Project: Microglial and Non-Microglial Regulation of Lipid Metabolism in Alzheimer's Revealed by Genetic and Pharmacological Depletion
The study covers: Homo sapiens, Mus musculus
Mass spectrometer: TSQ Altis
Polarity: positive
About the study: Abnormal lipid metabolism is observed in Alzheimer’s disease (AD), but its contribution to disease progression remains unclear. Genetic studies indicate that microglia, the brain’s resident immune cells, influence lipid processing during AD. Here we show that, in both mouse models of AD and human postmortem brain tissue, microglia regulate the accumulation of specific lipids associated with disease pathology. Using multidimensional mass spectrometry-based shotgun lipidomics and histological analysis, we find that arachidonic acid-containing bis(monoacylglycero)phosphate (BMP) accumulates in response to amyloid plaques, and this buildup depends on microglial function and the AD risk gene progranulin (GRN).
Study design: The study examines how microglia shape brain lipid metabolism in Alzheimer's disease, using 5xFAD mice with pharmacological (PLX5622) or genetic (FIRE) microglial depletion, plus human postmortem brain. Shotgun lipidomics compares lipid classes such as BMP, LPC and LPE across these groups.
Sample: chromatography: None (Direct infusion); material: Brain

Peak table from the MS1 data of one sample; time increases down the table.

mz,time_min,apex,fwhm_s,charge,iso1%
979.9,5.93,1.5e5,15,-,-
629.8,5.94,2.5e5,15,-,-
716.5,5.94,2.2e5,32,-,-
719.7,5.94,2.0e5,35,-,-
662.2,5.94,1.9e5,4,-,-
620.1,5.94,1.8e5,13,-,-
715.2,5.95,2.0e5,15,-,-
672.4,5.95,2.0e5,24,-,-
733.9,5.95,1.9e5,6,-,-
726.8,5.95,1.7e5,7,-,-
982.7,5.95,1.5e5,7,-,-
720.1,5.95,1.4e5,16,-,-
621.2,5.97,2.4e5,24,-,-
689.9,5.97,2.2e5,9,-,-
609.6,5.97,2.1e5,10,-,-
935.7,5.97,2.1e5,23,-,-
974.9,5.97,2.1e5,9,-,-
613.2,5.97,2.1e5,14,-,-
660.5,5.97,2.0e5,16,-,-
887.8,5.97,2.0e5,10,-,-
993.5,5.97,1.9e5,41,-,-
973.9,5.97,1.9e5,9,-,-
871.2,5.97,1.9e5,6,-,-
980.5,5.97,1.9e5,37,-,-
750.0,5.97,1.8e5,6,-,-
923.1,5.97,1.7e5,6,-,-
996.9,5.97,1.6e5,13,-,-
897.5,5.98,2.7e5,61,1,86
976.6,5.98,2.2e5,16,-,-
735.9,5.98,2.2e5,6,-,-
846.1,5.98,1.9e5,14,-,-
862.9,5.98,1.9e5,8,-,-
926.3,5.99,1.8e5,11,-,-
876.1,6.01,2.7e5,5,-,-
966.5,6.01,2.6e5,30,-,-
717.7,6.01,2.2e5,20,-,-
751.1,6.01,2.0e5,9,-,-
939.0,6.01,1.8e5,6,-,-
744.1,6.01,1.8e5,6,1,76
995.0,6.02,1.7e5,7,-,-
